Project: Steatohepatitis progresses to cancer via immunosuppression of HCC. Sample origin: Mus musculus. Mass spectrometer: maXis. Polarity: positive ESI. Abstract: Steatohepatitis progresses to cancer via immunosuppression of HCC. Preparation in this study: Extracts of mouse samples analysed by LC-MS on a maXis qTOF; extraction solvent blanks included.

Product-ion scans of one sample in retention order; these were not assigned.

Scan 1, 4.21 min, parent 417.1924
m/z (Th) | 105.0687 | 111.0567 | 164.0396 | 195.0990 | 207.0972 | 228.1384 | 248.1220 | 249.1303 | 269.1602 | 299.0891 | 301.2107 | 306.1117 | 317.1673 | 317.2065 | 319.2258 | 335.2055 | 341.7013 | 353.2324 | 381.2307 | 399.1844 | 415.2354 | 417.1915
relative abundance | 16 | 19 | 19 | 18 | 20 | 17 | 17 | 17 | 28 | 22 | 39 | 23 | 19 | 31 | 100 | 20 | 17 | 22 | 17 | 45 | 28 | 42

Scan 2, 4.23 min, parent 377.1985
m/z (Th) | 99.0828 | 131.0893 | 145.1001 | 151.1126 | 161.1350 | 164.0358 | 173.0987 | 179.1409 | 180.1811 | 193.9084 | 215.0575 | 223.1553 | 227.1273 | 237.1271 | 250.2233 | 259.2025 | 277.2133 | 278.2198 | 295.2238 | 296.2290 | 321.2203 | 375.2048
relative abundance | 29 | 16 | 16 | 31 | 24 | 31 | 13 | 63 | 15 | 16 | 15 | 17 | 18 | 14 | 14 | 23 | 100 | 23 | 100 | 41 | 20 | 28

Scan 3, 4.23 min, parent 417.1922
m/z (Th) | 116.0775 | 135.0806 | 169.1124 | 201.1235 | 270.1510 | 280.2137 | 287.2059 | 289.1506 | 294.1351 | 301.2185 | 303.2029 | 317.2102 | 319.2246 | 321.2336 | 335.2079 | 356.2305 | 379.6684 | 398.2010 | 399.1866 | 414.6572 | 415.1978 | 417.1899
relative abundance | 9 | 12 | 9 | 13 | 9 | 9 | 9 | 8 | 9 | 16 | 12 | 33 | 100 | 11 | 10 | 10 | 10 | 9 | 34 | 12 | 14 | 35

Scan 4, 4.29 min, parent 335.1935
m/z (Th) | 97.1002 | 116.0527 | 146.0240 | 163.1114 | 177.1286 | 198.0913 | 199.0217 | 205.1250 | 211.1133 | 222.1064 | 262.1535 | 271.2018 | 297.1758 | 299.2056 | 307.0893 | 315.2016 | 317.2109 | 318.1813 | 326.1581 | 326.6677 | 333.1170 | 335.1982
relative abundance | 14 | 12 | 13 | 20 | 12 | 11 | 12 | 13 | 11 | 23 | 15 | 12 | 11 | 16 | 11 | 15 | 20 | 15 | 21 | 21 | 13 | 100

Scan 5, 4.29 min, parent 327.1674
m/z (Th) | 116.0724 | 134.0315 | 147.1197 | 157.1048 | 159.1166 | 170.1007 | 185.1304 | 216.0749 | 217.0757 | 219.0679 | 228.1221 | 233.0908 | 246.1563 | 248.1337 | 269.1251 | 282.1638 | 289.1461 | 293.1718 | 302.1287 | 319.1460 | 325.2033 | 327.1658
relative abundance | 24 | 14 | 14 | 15 | 15 | 13 | 14 | 12 | 14 | 18 | 12 | 16 | 13 | 15 | 21 | 23 | 14 | 14 | 14 | 19 | 24 | 100

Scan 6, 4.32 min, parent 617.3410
m/z (Th) | 120.0847 | 128.0728 | 130.0666 | 147.1158 | 202.0833 | 227.1409 | 227.1767 | 284.6926 | 339.2232 | 387.2062 | 492.2480 | 501.3649 | 519.3336 | 519.3812 | 520.3766 | 521.1661 | 537.3852 | 614.2382 | 614.3148 | 615.2225 | 615.3006 | 615.3607
relative abundance | 10 | 8 | 8 | 7 | 13 | 7 | 7 | 7 | 7 | 7 | 24 | 22 | 9 | 100 | 29 | 8 | 22 | 19 | 8 | 12 | 9 | 11

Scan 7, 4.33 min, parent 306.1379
m/z (Th) | 119.0935 | 125.0959 | 128.0170 | 129.0739 | 137.0621 | 139.1179 | 157.0220 | 177.1611 | 180.1029 | 181.1046 | 200.1094 | 218.1179 | 219.0493 | 221.0485 | 225.1511 | 259.1261 | 260.1416 | 268.1030 | 282.1486 | 286.0957 | 290.2113 | 306.1401
relative abundance | 20 | 15 | 14 | 15 | 12 | 16 | 14 | 11 | 100 | 17 | 13 | 13 | 13 | 19 | 18 | 14 | 20 | 17 | 15 | 11 | 21 | 14

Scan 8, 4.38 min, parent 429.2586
m/z (Th) | 122.0269 | 134.0943 | 141.9345 | 179.1431 | 197.1259 | 202.0525 | 224.1051 | 247.1699 | 282.1531 | 312.2279 | 335.2357 | 352.2323 | 353.1911 | 353.2457 | 371.2611 | 379.1706 | 379.2419 | 382.7609 | 411.2273 | 419.1790 | 427.2375 | 429.2605
relative abundance | 12 | 14 | 14 | 13 | 12 | 13 | 12 | 12 | 16 | 12 | 12 | 13 | 16 | 23 | 37 | 12 | 14 | 17 | 27 | 12 | 15 | 100

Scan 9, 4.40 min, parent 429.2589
m/z (Th) | 130.0525 | 143.0906 | 155.1199 | 165.0446 | 173.1348 | 229.0863 | 235.1292 | 240.1049 | 253.1661 | 333.1692 | 333.2707 | 367.1677 | 377.2332 | 386.1635 | 386.2348 | 389.2734 | 394.2317 | 402.2671 | 426.7342 | 427.2008 | 427.2661 | 429.2577
relative abundance | 15 | 15 | 13 | 13 | 16 | 15 | 16 | 20 | 22 | 19 | 14 | 17 | 19 | 18 | 15 | 17 | 14 | 19 | 15 | 17 | 30 | 100

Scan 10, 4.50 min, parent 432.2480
m/z (Th) | 131.0820 | 149.1349 | 217.0612 | 231.1723 | 235.1440 | 236.1249 | 237.1217 | 257.2021 | 270.1543 | 271.2069 | 278.2253 | 289.1877 | 335.1915 | 336.1985 | 351.1844 | 353.2284 | 399.3243 | 401.7426 | 412.2781 | 413.1730 | 430.2711 | 432.2462
relative abundance | 5 | 5 | 4 | 5 | 9 | 8 | 5 | 5 | 4 | 5 | 4 | 12 | 18 | 8 | 6 | 5 | 5 | 5 | 5 | 4 | 10 | 100

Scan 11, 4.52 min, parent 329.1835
m/z (Th) | 107.0839 | 125.0691 | 131.0845 | 135.0804 | 135.1142 | 159.0096 | 163.0241 | 163.1113 | 173.1013 | 183.0048 | 183.0878 | 189.1242 | 192.1071 | 197.0613 | 204.0994 | 211.0943 | 233.0373 | 251.0648 | 273.1791 | 285.1912 | 307.2162 | 329.1805
relative abundance | 15 | 9 | 11 | 9 | 16 | 9 | 9 | 11 | 11 | 11 | 13 | 13 | 16 | 16 | 9 | 13 | 14 | 11 | 9 | 13 | 9 | 100

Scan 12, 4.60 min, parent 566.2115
m/z (Th) | 129.1066 | 154.9346 | 193.1160 | 322.1757 | 353.2438 | 381.1340 | 407.1743 | 409.2004 | 427.2135 | 428.2078 | 429.2276 | 443.2039 | 445.2266 | 525.1837 | 543.1956 | 544.1964 | 545.2073 | 548.3623 | 561.2064 | 562.9840 | 563.3470 | 564.3325
relative abundance | 7 | 6 | 6 | 7 | 6 | 7 | 7 | 14 | 25 | 10 | 11 | 8 | 52 | 24 | 100 | 26 | 23 | 6 | 16 | 7 | 17 | 14

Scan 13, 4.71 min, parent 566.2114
m/z (Th) | 355.2667 | 371.2566 | 372.2568 | 409.2057 | 410.2149 | 411.2266 | 427.2151 | 427.6549 | 428.2186 | 429.2281 | 445.2268 | 446.2297 | 447.2341 | 463.2399 | 525.1862 | 526.1917 | 527.1965 | 543.1935 | 544.1968 | 545.2003 | 563.2169 | 563.4723
relative abundance | 3 | 6 | 3 | 5 | 3 | 3 | 25 | 2 | 11 | 5 | 39 | 17 | 5 | 10 | 17 | 7 | 2 | 100 | 26 | 9 | 4 | 2

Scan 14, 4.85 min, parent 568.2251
m/z (Th) | 393.2116 | 394.2125 | 409.2075 | 411.2202 | 412.2215 | 429.2296 | 430.2355 | 447.2417 | 448.2420 | 465.2507 | 491.1782 | 492.1848 | 509.1869 | 527.1975 | 528.2003 | 529.1890 | 531.1927 | 545.2084 | 546.2087 | 547.2106 | 549.1915 | 568.2306
relative abundance | 23 | 5 | 3 | 42 | 13 | 26 | 7 | 30 | 8 | 9 | 4 | 3 | 11 | 49 | 12 | 3 | 3 | 100 | 24 | 5 | 3 | 3

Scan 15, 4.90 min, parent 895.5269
m/z (Th) | 147.1164 | 215.1759 | 229.1544 | 301.2178 | 335.2387 | 353.2500 | 354.2573 | 355.2617 | 356.2675 | 371.2617 | 372.2632 | 373.2720 | 374.2768 | 389.2663 | 391.2835 | 405.2637 | 407.2764 | 408.2750 | 797.5547 | 798.5571 | 799.5723 | 815.5858
relative abundance | 5 | 4 | 5 | 5 | 6 | 30 | 7 | 71 | 14 | 21 | 4 | 100 | 25 | 27 | 9 | 4 | 26 | 4 | 26 | 11 | 9 | 4

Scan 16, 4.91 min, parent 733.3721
m/z (Th) | 79.9155 | 81.0464 | 145.1021 | 167.1087 | 177.1246 | 197.1320 | 213.1632 | 227.1805 | 240.2115 | 245.1584 | 261.1639 | 337.2488 | 338.2587 | 350.9885 | 355.2620 | 356.2654 | 356.3053 | 357.2632 | 373.2724 | 374.2696 | 391.2712 | 440.2140
relative abundance | 7 | 5 | 4 | 6 | 4 | 7 | 4 | 4 | 4 | 8 | 5 | 9 | 4 | 5 | 100 | 24 | 6 | 7 | 93 | 17 | 6 | 4

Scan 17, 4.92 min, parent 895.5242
m/z (Th) | 147.1164 | 199.1452 | 337.2571 | 353.2477 | 354.2498 | 355.2632 | 356.2663 | 369.2510 | 371.2548 | 372.2580 | 373.2756 | 374.2742 | 375.2826 | 387.2494 | 389.2711 | 390.2698 | 391.2848 | 405.2715 | 407.2816 | 797.5566 | 798.5659 | 799.5642
relative abundance | 6 | 5 | 7 | 25 | 6 | 100 | 21 | 6 | 19 | 10 | 99 | 24 | 5 | 13 | 22 | 7 | 7 | 10 | 22 | 33 | 7 | 8

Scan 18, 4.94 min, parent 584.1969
m/z (Th) | 355.2604 | 356.2747 | 359.1444 | 407.1633 | 407.1975 | 408.1795 | 409.1803 | 410.1823 | 425.1807 | 426.1836 | 427.1920 | 428.1948 | 429.2223 | 464.2126 | 503.2968 | 505.1596 | 506.1473 | 525.1574 | 541.1691 | 543.1688 | 544.1628 | 561.1750
relative abundance | 59 | 18 | 20 | 21 | 17 | 22 | 94 | 24 | 18 | 18 | 72 | 35 | 22 | 23 | 21 | 20 | 21 | 17 | 24 | 100 | 18 | 47

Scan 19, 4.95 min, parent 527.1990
m/z (Th) | 118.0825 | 122.1082 | 137.1379 | 159.0894 | 293.1503 | 355.2675 | 356.2606 | 387.2362 | 393.2109 | 394.2063 | 411.2213 | 412.2282 | 413.2585 | 415.3261 | 429.2336 | 430.2437 | 447.2441 | 478.2143 | 479.7863 | 509.2274 | 524.2308 | 527.2003
relative abundance | 8 | 7 | 8 | 8 | 14 | 31 | 8 | 7 | 29 | 10 | 100 | 15 | 20 | 10 | 70 | 9 | 36 | 25 | 8 | 8 | 9 | 75

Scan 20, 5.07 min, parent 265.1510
m/z (Th) | 105.0756 | 147.1194 | 149.0583 | 165.0935 | 175.0976 | 182.0863 | 186.0858 | 191.1022 | 199.1462 | 205.0956 | 205.1586 | 209.0075 | 218.0846 | 219.0932 | 224.1281 | 232.1196 | 233.1306 | 242.1300 | 244.0846 | 254.1401 | 254.8512 | 263.1469
relative abundance | 14 | 16 | 23 | 19 | 18 | 19 | 15 | 14 | 20 | 45 | 16 | 15 | 21 | 16 | 31 | 23 | 100 | 42 | 14 | 20 | 19 | 16

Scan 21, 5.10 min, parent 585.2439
m/z (Th) | 175.1523 | 323.0904 | 355.2640 | 403.2268 | 408.1857 | 409.1795 | 421.2432 | 429.2360 | 439.2465 | 457.2612 | 458.2596 | 471.3165 | 475.2750 | 487.2784 | 505.2833 | 527.1619 | 543.1731 | 545.2245 | 582.3094 | 583.2219 | 583.3406 | 585.2383
relative abundance | 11 | 11 | 13 | 13 | 11 | 15 | 28 | 18 | 20 | 30 | 12 | 11 | 14 | 50 | 44 | 15 | 38 | 11 | 11 | 15 | 15 | 100

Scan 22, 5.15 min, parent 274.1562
m/z (Th) | 95.0908 | 97.9673 | 109.0975 | 161.1305 | 166.0814 | 177.1237 | 179.1472 | 181.1065 | 203.9679 | 205.1054 | 209.1176 | 216.1244 | 223.1018 | 224.0949 | 224.1228 | 227.1224 | 233.1288 | 251.1407 | 252.1463 | 257.1599 | 260.1463 | 272.1559
relative abundance | 18 | 17 | 20 | 31 | 20 | 21 | 20 | 18 | 16 | 38 | 16 | 16 | 26 | 20 | 56 | 30 | 89 | 83 | 18 | 21 | 100 | 25

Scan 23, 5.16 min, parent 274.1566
m/z (Th) | 85.0675 | 113.9637 | 147.1177 | 159.1204 | 165.1292 | 169.1063 | 180.1442 | 214.0980 | 215.1166 | 223.1116 | 224.1263 | 233.1316 | 235.0689 | 242.1371 | 251.1390 | 252.8930 | 257.1512 | 258.1651 | 260.1449 | 263.1217 | 271.1237 | 272.1574
relative abundance | 20 | 47 | 21 | 34 | 21 | 36 | 21 | 44 | 21 | 36 | 79 | 48 | 20 | 34 | 100 | 28 | 42 | 46 | 48 | 22 | 28 | 40

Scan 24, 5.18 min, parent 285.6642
m/z (Th) | 109.1039 | 161.1331 | 165.0945 | 178.0984 | 185.0908 | 190.0884 | 206.1136 | 215.0879 | 215.1199 | 224.1237 | 225.1274 | 233.1302 | 242.1365 | 245.1457 | 251.1421 | 252.1408 | 254.1474 | 260.1430 | 261.1450 | 263.1522 | 272.1554 | 274.1598
relative abundance | 10 | 10 | 10 | 10 | 9 | 9 | 25 | 9 | 46 | 100 | 9 | 47 | 58 | 12 | 65 | 12 | 28 | 98 | 10 | 58 | 67 | 33

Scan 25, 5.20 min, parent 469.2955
m/z (Th) | 159.1142 | 355.2625 | 373.2763 | 401.2494 | 401.7576 | 410.2599 | 410.7542 | 411.2202 | 419.2617 | 419.7725 | 428.2672 | 429.2314 | 431.2770 | 437.2758 | 446.2797 | 446.7804 | 447.2398 | 448.2408 | 448.7879 | 457.7878 | 458.2899 | 465.2562
relative abundance | 21 | 72 | 29 | 29 | 18 | 68 | 17 | 33 | 56 | 21 | 32 | 64 | 21 | 23 | 48 | 15 | 100 | 19 | 26 | 62 | 23 | 68

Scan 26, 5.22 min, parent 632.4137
m/z (Th) | 81.0715 | 159.1137 | 161.1347 | 181.0719 | 187.1510 | 355.2648 | 356.2700 | 361.2231 | 371.2598 | 373.2717 | 411.2182 | 429.2279 | 447.2418 | 448.2409 | 465.2500 | 466.2466 | 483.2656 | 555.6907 | 605.8917 | 630.3519 | 630.4276 | 632.4072
relative abundance | 15 | 14 | 15 | 16 | 22 | 100 | 22 | 13 | 15 | 29 | 28 | 43 | 71 | 14 | 52 | 18 | 24 | 16 | 16 | 23 | 14 | 76

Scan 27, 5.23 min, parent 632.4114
m/z (Th) | 135.1171 | 207.1388 | 252.0968 | 259.1765 | 274.2122 | 355.2622 | 373.2723 | 374.2849 | 393.2111 | 410.2264 | 411.2162 | 429.2343 | 431.2780 | 447.2430 | 448.2393 | 465.2528 | 498.1413 | 499.5979 | 596.4041 | 605.3971 | 630.3654 | 632.4179
relative abundance | 13 | 18 | 12 | 9 | 9 | 89 | 60 | 26 | 13 | 9 | 31 | 33 | 16 | 56 | 17 | 31 | 9 | 9 | 15 | 13 | 21 | 100

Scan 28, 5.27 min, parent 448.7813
m/z (Th) | 147.1191 | 211.1474 | 353.2417 | 355.2665 | 357.2695 | 373.2722 | 391.2861 | 409.2549 | 410.2581 | 411.2222 | 418.2560 | 419.2647 | 427.2559 | 429.2198 | 430.2404 | 431.3111 | 436.2601 | 437.2739 | 437.7745 | 445.2233 | 446.2679 | 447.2444
relative abundance | 23 | 19 | 36 | 63 | 21 | 75 | 22 | 19 | 45 | 25 | 21 | 51 | 25 | 25 | 20 | 28 | 23 | 31 | 21 | 17 | 17 | 100

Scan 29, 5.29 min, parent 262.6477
m/z (Th) | 95.0830 | 145.1022 | 155.0792 | 166.9781 | 175.0746 | 189.1313 | 191.0953 | 195.0694 | 205.1075 | 214.1137 | 215.1165 | 217.2497 | 223.1201 | 224.1274 | 232.1250 | 241.1277 | 247.1003 | 250.1322 | 253.1463 | 253.1941 | 259.0400 | 261.1264
relative abundance | 12 | 9 | 10 | 9 | 15 | 9 | 9 | 10 | 9 | 15 | 24 | 9 | 29 | 13 | 36 | 100 | 10 | 54 | 13 | 10 | 9 | 20

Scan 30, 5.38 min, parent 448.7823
m/z (Th) | 159.1168 | 161.1312 | 283.0889 | 355.2638 | 401.2580 | 410.2598 | 412.2478 | 418.2568 | 419.2656 | 427.2572 | 428.2670 | 429.2318 | 436.2644 | 436.7643 | 437.2709 | 437.7736 | 438.2721 | 445.2362 | 446.2190 | 446.2799 | 446.7803 | 447.2394
relative abundance | 15 | 18 | 14 | 29 | 13 | 27 | 15 | 23 | 21 | 21 | 14 | 47 | 30 | 18 | 55 | 21 | 20 | 13 | 15 | 85 | 37 | 100

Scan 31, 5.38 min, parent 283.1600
m/z (Th) | 133.1029 | 145.1064 | 164.0728 | 192.0987 | 196.0932 | 197.1055 | 203.0988 | 206.1160 | 215.0879 | 215.1207 | 224.1244 | 224.1969 | 233.0824 | 233.1292 | 242.1311 | 251.1371 | 256.8681 | 262.8558 | 263.1509 | 265.1529 | 274.1580 | 283.1618
relative abundance | 5 | 6 | 5 | 5 | 7 | 6 | 10 | 10 | 5 | 41 | 100 | 7 | 6 | 32 | 12 | 6 | 6 | 5 | 18 | 5 | 19 | 11

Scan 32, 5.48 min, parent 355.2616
m/z (Th) | 109.1027 | 131.0888 | 133.0996 | 135.1191 | 158.1059 | 159.1149 | 162.1355 | 173.1297 | 187.1498 | 203.1415 | 207.1213 | 220.1495 | 264.2319 | 284.1675 | 289.2132 | 295.6855 | 313.2184 | 337.2556 | 339.2367 | 353.2019 | 353.2411 | 355.2609
relative abundance | 5 | 6 | 15 | 11 | 5 | 10 | 7 | 5 | 5 | 5 | 7 | 4 | 4 | 6 | 4 | 4 | 6 | 6 | 6 | 8 | 18 | 100

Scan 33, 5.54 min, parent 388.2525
m/z (Th) | 107.0883 | 121.0998 | 133.1036 | 145.1028 | 147.1142 | 159.1134 | 165.1219 | 173.1340 | 185.1395 | 195.1350 | 207.1372 | 209.1282 | 213.1690 | 261.1845 | 337.2531 | 353.2476 | 355.2616 | 371.2230 | 371.2560 | 372.2524 | 373.2710 | 388.2513
relative abundance | 18 | 18 | 16 | 21 | 26 | 27 | 13 | 14 | 16 | 19 | 13 | 15 | 29 | 19 | 19 | 51 | 81 | 39 | 27 | 13 | 100 | 37

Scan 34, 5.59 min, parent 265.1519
m/z (Th) | 121.1006 | 143.0408 | 147.1211 | 200.1140 | 200.2262 | 203.0777 | 206.1141 | 213.0471 | 215.1157 | 224.1233 | 233.1282 | 241.1288 | 242.1346 | 244.1334 | 246.0984 | 250.1286 | 251.1417 | 252.1835 | 254.1458 | 257.1164 | 262.2865 | 263.1508
relative abundance | 15 | 10 | 13 | 18 | 12 | 14 | 13 | 13 | 34 | 100 | 52 | 12 | 80 | 10 | 14 | 12 | 42 | 12 | 41 | 11 | 12 | 28

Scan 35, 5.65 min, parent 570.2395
m/z (Th) | 136.9225 | 213.0957 | 215.1775 | 241.0728 | 320.1582 | 355.8445 | 373.2723 | 395.2296 | 396.2207 | 407.1559 | 411.2190 | 413.2340 | 431.2445 | 493.1973 | 494.2021 | 509.1604 | 509.6174 | 511.2030 | 512.2077 | 529.2233 | 530.2134 | 547.2158
relative abundance | 14 | 13 | 12 | 12 | 12 | 12 | 14 | 17 | 16 | 15 | 16 | 19 | 57 | 26 | 13 | 17 | 14 | 100 | 24 | 45 | 16 | 15

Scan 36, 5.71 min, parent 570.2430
m/z (Th) | 136.0789 | 175.1604 | 195.1103 | 246.1581 | 373.2715 | 389.2658 | 393.7615 | 395.2278 | 413.2361 | 428.7654 | 429.2058 | 431.2124 | 431.2440 | 493.1967 | 510.3193 | 511.2022 | 512.2071 | 526.4985 | 529.2040 | 535.3423 | 547.2253 | 567.3488
relative abundance | 14 | 13 | 13 | 14 | 20 | 16 | 13 | 36 | 27 | 16 | 19 | 13 | 20 | 14 | 15 | 100 | 18 | 15 | 27 | 20 | 27 | 24

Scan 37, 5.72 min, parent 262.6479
m/z (Th) | 107.0877 | 136.0455 | 136.0851 | 163.0685 | 171.0714 | 173.0720 | 177.0860 | 177.1039 | 179.0844 | 183.1196 | 185.0495 | 206.1124 | 213.0368 | 215.1155 | 224.1246 | 233.1279 | 240.0726 | 240.1174 | 241.1240 | 242.1355 | 254.1490 | 261.1273
relative abundance | 15 | 15 | 13 | 14 | 16 | 17 | 18 | 16 | 13 | 14 | 15 | 25 | 15 | 47 | 100 | 85 | 23 | 21 | 48 | 62 | 14 | 45

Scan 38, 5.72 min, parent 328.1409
m/z (Th) | 132.0994 | 156.9840 | 176.0910 | 194.0813 | 209.1127 | 238.1078 | 239.1131 | 250.1202 | 257.1158 | 258.1206 | 268.1177 | 275.1304 | 287.1406 | 288.1388 | 289.1242 | 296.1363 | 296.1898 | 298.1278 | 306.1437 | 310.1345 | 319.1414 | 328.1412
relative abundance | 12 | 10 | 11 | 17 | 10 | 14 | 19 | 14 | 16 | 14 | 30 | 31 | 17 | 10 | 10 | 10 | 11 | 82 | 12 | 35 | 12 | 100

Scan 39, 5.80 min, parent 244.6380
m/z (Th) | 139.0096 | 145.1020 | 147.1168 | 170.0747 | 173.1359 | 188.0939 | 193.0327 | 197.1102 | 199.1407 | 203.1001 | 206.1138 | 215.0930 | 215.1188 | 224.1255 | 226.1211 | 232.1248 | 233.1300 | 233.2807 | 241.0823 | 242.1346 | 243.0959 | 243.1375
relative abundance | 4 | 4 | 10 | 5 | 6 | 5 | 4 | 5 | 4 | 6 | 23 | 5 | 10 | 35 | 5 | 4 | 100 | 5 | 4 | 97 | 4 | 5

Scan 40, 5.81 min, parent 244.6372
m/z (Th) | 133.1064 | 157.0677 | 169.0683 | 171.0860 | 173.0126 | 177.0835 | 183.1196 | 187.0855 | 190.0965 | 191.0980 | 193.0428 | 201.0675 | 206.1136 | 214.1729 | 215.1202 | 224.0435 | 224.1234 | 232.1265 | 233.1294 | 242.0929 | 242.1353 | 243.0488
relative abundance | 5 | 5 | 7 | 6 | 5 | 13 | 7 | 5 | 5 | 5 | 5 | 6 | 9 | 6 | 29 | 7 | 86 | 7 | 40 | 9 | 100 | 7

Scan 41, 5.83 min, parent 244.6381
m/z (Th) | 81.0741 | 93.0754 | 95.0839 | 157.0659 | 168.0821 | 169.0644 | 170.0776 | 175.0654 | 177.0887 | 189.1140 | 200.0795 | 203.0559 | 211.1127 | 215.0607 | 215.1190 | 219.7560 | 220.8676 | 224.1255 | 224.8203 | 233.1277 | 241.1261 | 242.1355
relative abundance | 4 | 4 | 4 | 3 | 3 | 3 | 11 | 3 | 6 | 3 | 4 | 4 | 3 | 4 | 19 | 4 | 4 | 38 | 4 | 100 | 5 | 68

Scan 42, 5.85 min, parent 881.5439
m/z (Th) | 215.1767 | 245.1490 | 319.2396 | 337.2527 | 355.2640 | 356.2666 | 357.2719 | 373.2255 | 373.2722 | 374.2798 | 375.2830 | 391.2843 | 392.2844 | 397.2751 | 409.2930 | 431.2758 | 470.3479 | 471.3451 | 783.5791 | 784.5829 | 839.5319 | 881.5491
relative abundance | 4 | 4 | 4 | 8 | 100 | 27 | 7 | 4 | 72 | 16 | 5 | 20 | 5 | 5 | 4 | 7 | 11 | 4 | 18 | 11 | 4 | 5

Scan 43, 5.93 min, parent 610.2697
m/z (Th) | 453.2720 | 469.2681 | 470.9531 | 471.2781 | 472.2780 | 477.1953 | 489.2843 | 490.2882 | 509.3043 | 517.2242 | 527.1696 | 551.2393 | 554.3152 | 567.2014 | 569.2458 | 570.2508 | 585.2362 | 585.2696 | 587.2545 | 588.2609 | 589.2412 | 607.3378
relative abundance | 21 | 8 | 7 | 100 | 24 | 8 | 53 | 18 | 8 | 8 | 8 | 12 | 9 | 9 | 78 | 22 | 11 | 9 | 98 | 10 | 9 | 10

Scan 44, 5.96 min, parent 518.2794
m/z (Th) | 124.0415 | 183.1171 | 189.1660 | 303.8723 | 395.2286 | 396.2329 | 397.2066 | 413.2386 | 414.2425 | 431.1535 | 431.2504 | 432.2484 | 449.2574 | 450.2549 | 467.2702 | 468.2733 | 469.2679 | 477.2530 | 493.2446 | 495.1898 | 495.2598 | 515.2752
relative abundance | 7 | 6 | 6 | 6 | 22 | 8 | 7 | 58 | 6 | 8 | 56 | 17 | 56 | 6 | 100 | 21 | 10 | 7 | 7 | 7 | 65 | 6

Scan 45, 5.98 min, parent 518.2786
m/z (Th) | 139.1132 | 225.1689 | 297.7809 | 333.0774 | 395.2241 | 399.3209 | 402.2363 | 413.2385 | 414.2321 | 431.2455 | 432.2492 | 433.2515 | 449.2552 | 450.2534 | 458.5582 | 467.2680 | 468.2608 | 477.2494 | 495.2581 | 496.2626 | 515.3062 | 516.3205
relative abundance | 8 | 7 | 7 | 8 | 16 | 9 | 7 | 46 | 19 | 67 | 11 | 11 | 100 | 16 | 14 | 71 | 15 | 15 | 49 | 17 | 7 | 7

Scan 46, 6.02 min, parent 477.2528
m/z (Th) | 117.0651 | 122.0943 | 145.1031 | 157.1243 | 227.1461 | 233.1459 | 275.1436 | 311.1929 | 314.2386 | 342.9907 | 395.2326 | 413.2448 | 431.2465 | 432.2502 | 449.2568 | 450.2558 | 451.2681 | 459.3098 | 472.8646 | 475.2655 | 475.3250 | 477.2570
relative abundance | 5 | 5 | 8 | 5 | 7 | 5 | 5 | 5 | 5 | 5 | 9 | 18 | 30 | 8 | 100 | 17 | 7 | 7 | 6 | 12 | 5 | 27

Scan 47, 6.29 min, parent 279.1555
m/z (Th) | 81.0764 | 135.1196 | 149.0107 | 170.0755 | 184.0920 | 216.1358 | 225.1386 | 237.1354 | 242.1403 | 246.0499 | 246.1493 | 248.1509 | 256.1310 | 257.1025 | 258.1447 | 261.1413 | 265.7901 | 266.1615 | 267.1219 | 269.1113 | 277.1329 | 279.1591
relative abundance | 19 | 35 | 17 | 18 | 19 | 18 | 100 | 71 | 22 | 18 | 19 | 24 | 19 | 20 | 19 | 32 | 19 | 35 | 19 | 26 | 23 | 82

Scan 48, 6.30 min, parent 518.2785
m/z (Th) | 95.0883 | 145.0933 | 395.2185 | 411.2263 | 413.2299 | 414.2384 | 431.2470 | 436.3217 | 449.2587 | 450.2636 | 452.1831 | 465.2414 | 466.2621 | 467.2672 | 468.2649 | 486.2799 | 495.2629 | 496.2769 | 497.2765 | 501.3363 | 515.2969 | 515.3724
relative abundance | 7 | 7 | 8 | 9 | 25 | 16 | 58 | 7 | 24 | 14 | 9 | 6 | 9 | 38 | 7 | 7 | 100 | 12 | 12 | 8 | 9 | 7

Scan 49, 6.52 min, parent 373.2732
m/z (Th) | 119.0841 | 145.1028 | 157.1023 | 159.1155 | 173.1310 | 175.1496 | 181.1227 | 195.1440 | 199.1472 | 217.0936 | 219.1123 | 259.1732 | 283.1719 | 301.2156 | 315.2059 | 337.2496 | 339.2621 | 355.2608 | 356.2658 | 357.2733 | 358.2799 | 373.2677
relative abundance | 12 | 18 | 22 | 20 | 11 | 31 | 12 | 11 | 12 | 11 | 14 | 12 | 13 | 22 | 12 | 23 | 12 | 100 | 72 | 31 | 16 | 52

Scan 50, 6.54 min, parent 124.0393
m/z (Th) | 110.0359 | 124.0388
relative abundance | 3 | 100

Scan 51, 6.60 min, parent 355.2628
m/z (Th) | 101.0602 | 111.1173 | 119.0864 | 135.1171 | 145.0968 | 147.0614 | 159.0772 | 177.1649 | 186.1368 | 197.0775 | 207.1320 | 214.1634 | 223.1448 | 245.2011 | 247.1485 | 287.1964 | 317.1651 | 334.0304 | 337.2479 | 341.1691 | 353.2128 | 355.2610
relative abundance | 12 | 8 | 9 | 26 | 17 | 9 | 9 | 9 | 10 | 11 | 10 | 10 | 11 | 9 | 9 | 9 | 10 | 10 | 13 | 20 | 9 | 100

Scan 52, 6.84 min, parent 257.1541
m/z (Th) | 83.0872 | 107.0869 | 109.0989 | 137.0564 | 145.0999 | 151.0724 | 157.0708 | 170.0787 | 171.0591 | 174.0884 | 176.0782 | 178.0924 | 184.0931 | 207.1226 | 216.1271 | 225.1340 | 234.1365 | 237.1464 | 239.0995 | 243.1444 | 246.1472 | 255.1561
relative abundance | 7 | 17 | 9 | 6 | 7 | 7 | 12 | 6 | 7 | 6 | 7 | 10 | 7 | 7 | 23 | 100 | 89 | 22 | 9 | 17 | 63 | 14

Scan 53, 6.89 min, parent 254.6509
m/z (Th) | 81.0745 | 151.0763 | 152.0595 | 163.0750 | 176.0705 | 177.0864 | 184.0958 | 185.1278 | 196.0963 | 198.1193 | 207.0599 | 207.1229 | 215.0656 | 216.1225 | 225.1337 | 227.1769 | 234.1353 | 234.2935 | 236.0780 | 239.0867 | 243.1417 | 251.0974
relative abundance | 12 | 25 | 16 | 13 | 15 | 15 | 45 | 23 | 16 | 20 | 13 | 28 | 13 | 26 | 100 | 18 | 73 | 14 | 14 | 20 | 33 | 19

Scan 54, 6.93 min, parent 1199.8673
m/z (Th) | 329.2453 | 413.2667 | 415.2816 | 416.2855 | 417.2869 | 433.2935 | 434.2962 | 807.5755 | 808.5811 | 809.5841
relative abundance | 5 | 3 | 100 | 21 | 2 | 13 | 4 | 52 | 25 | 5

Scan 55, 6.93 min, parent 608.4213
m/z (Th) | 147.1213 | 189.1649 | 201.1655 | 229.1548 | 229.1949 | 285.2248 | 357.2771 | 358.2796 | 359.2842 | 395.2299 | 411.7592 | 413.2342 | 414.2416 | 431.2463 | 432.2501 | 447.2367 | 449.2563 | 467.2660 | 468.2586 | 599.4106 | 606.3922 | 608.4175
relative abundance | 12 | 12 | 9 | 11 | 10 | 11 | 100 | 18 | 9 | 17 | 11 | 37 | 14 | 33 | 12 | 12 | 69 | 15 | 11 | 15 | 9 | 53

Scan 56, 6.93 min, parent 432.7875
m/z (Th) | 161.1345 | 162.0251 | 261.1993 | 275.1943 | 357.2836 | 358.2811 | 394.7339 | 395.2252 | 397.3255 | 403.2645 | 412.2774 | 412.7758 | 413.1893 | 413.2383 | 413.2805 | 414.2282 | 415.2531 | 421.2821 | 421.7674 | 423.7146 | 430.2233 | 431.2530
relative abundance | 17 | 15 | 13 | 20 | 100 | 30 | 19 | 20 | 12 | 43 | 52 | 30 | 15 | 43 | 42 | 15 | 14 | 57 | 20 | 13 | 15 | 79

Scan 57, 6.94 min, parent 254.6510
m/z (Th) | 98.9891 | 105.0424 | 121.1008 | 123.1179 | 145.0996 | 153.0223 | 153.0714 | 157.0142 | 165.0222 | 170.0775 | 200.0968 | 207.1155 | 208.1681 | 216.1400 | 218.0698 | 225.1322 | 234.1398 | 237.1463 | 239.0661 | 243.1486 | 244.1424 | 246.1447
relative abundance | 11 | 11 | 12 | 13 | 11 | 11 | 15 | 11 | 25 | 20 | 16 | 15 | 12 | 20 | 13 | 100 | 68 | 17 | 17 | 15 | 13 | 47

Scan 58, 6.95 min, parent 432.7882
m/z (Th) | 119.0835 | 122.0607 | 163.1171 | 215.1801 | 357.2751 | 358.2842 | 394.4421 | 395.2200 | 403.2666 | 403.7742 | 412.2789 | 412.7729 | 413.2374 | 413.2898 | 413.3087 | 415.2736 | 421.2817 | 421.7819 | 422.2794 | 422.7943 | 431.2379 | 432.7903
relative abundance | 21 | 13 | 17 | 17 | 100 | 29 | 14 | 29 | 22 | 20 | 86 | 58 | 79 | 20 | 28 | 17 | 85 | 34 | 20 | 14 | 52 | 14

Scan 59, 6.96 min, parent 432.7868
m/z (Th) | 119.0846 | 129.8532 | 147.1178 | 160.0305 | 193.1168 | 247.1863 | 266.8500 | 357.2804 | 358.2857 | 403.2650 | 412.2756 | 412.7772 | 413.1960 | 413.2336 | 413.2693 | 413.9391 | 415.3033 | 420.1815 | 421.2739 | 421.7791 | 431.2269 | 431.2467
relative abundance | 14 | 15 | 13 | 9 | 11 | 11 | 12 | 53 | 19 | 21 | 100 | 14 | 10 | 32 | 23 | 11 | 13 | 10 | 42 | 34 | 24 | 21

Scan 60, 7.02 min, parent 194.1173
m/z (Th) | 77.0416 | 135.0451 | 135.1193 | 150.0169 | 159.0139 | 164.0681 | 164.9778 | 170.9734 | 177.0243 | 183.0204 | 194.1158
relative abundance | 13 | 25 | 8 | 8 | 11 | 11 | 10 | 10 | 10 | 10 | 100

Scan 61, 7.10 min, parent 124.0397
m/z (Th) | 79.0416 | 124.0410
relative abundance | 6 | 100

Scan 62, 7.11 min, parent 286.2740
m/z (Th) | 96.0883 | 118.9211 | 141.0574 | 149.1341 | 149.9808 | 151.0000 | 154.9426 | 160.9249 | 180.9541 | 190.2149 | 226.2555 | 229.1134 | 238.2487 | 240.2661 | 240.9028 | 250.2482 | 256.2354 | 262.9973 | 268.2681 | 269.2446 | 284.2970 | 286.2716
relative abundance | 7 | 5 | 5 | 8 | 4 | 4 | 4 | 3 | 3 | 5 | 4 | 5 | 4 | 8 | 3 | 5 | 4 | 4 | 13 | 4 | 5 | 100

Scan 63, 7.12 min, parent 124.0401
m/z (Th) | 78.0363 | 91.0304 | 109.0228 | 114.9728 | 124.0403
relative abundance | 5 | 9 | 5 | 5 | 100
